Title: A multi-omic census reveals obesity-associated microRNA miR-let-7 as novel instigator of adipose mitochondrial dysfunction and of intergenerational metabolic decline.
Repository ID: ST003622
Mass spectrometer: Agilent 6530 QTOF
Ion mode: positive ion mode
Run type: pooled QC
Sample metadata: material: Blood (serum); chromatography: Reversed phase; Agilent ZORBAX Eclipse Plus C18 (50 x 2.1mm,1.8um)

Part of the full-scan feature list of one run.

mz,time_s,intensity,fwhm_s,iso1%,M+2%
915.577,293,1.1e3,2,-,-
647.278,293,8.3e2,1,-,-
417.130,293,4.0e3,2,-,-
1041.662,293,1.8e3,2,-,-
184.133,293,1.7e3,2,-,-
202.146,293,1.5e3,1,-,-
1003.900,293,9.8e2,2,-,-
627.347,293,8.7e2,1,-,-
1004.486,293,7.4e2,2,-,-
980.625,293,2.6e3,1,-,-
1004.340,293,1.4e3,1,-,-
1004.049,293,9.8e2,2,-,-
174.113,294,4.2e3,2,-,-
981.607,294,3.0e3,2,-,-
304.192,294,2.6e3,2,-,-
792.331,295,7.3e2,3,-,-
389.075,296,2.2e3,6,-,-
247.107,296,1.3e3,2,-,-
137.132,296,1.3e3,3,-,-
165.088,296,8.6e2,2,-,-
1021.364,298,9.2e2,3,-,-
1021.502,298,1.0e3,2,-,-
1021.659,298,8.1e2,5,-,-
807.255,298,7.5e2,2,-,-
304.175,299,1.7e3,2,-,-
461.158,299,1.5e3,2,-,-
326.157,299,1.1e3,2,-,-
143.035,299,8.5e2,5,-,-
122.053,300,9.4e2,2,-,-
77.039,300,1.7e3,3,-,-
455.086,300,7.6e2,3,-,-
225.039,300,6.9e2,2,-,-
125.000,301,2.4e3,2,-,-
843.206,301,3.7e3,2,39,-
849.224,301,3.6e3,2,40,20
827.234,301,2.5e3,2,37,-
169.024,301,1.4e3,2,-,-
165.091,301,1.3e3,2,-,-
209.115,301,6.9e2,3,-,-
449.067,301,1.7e3,4,37,-
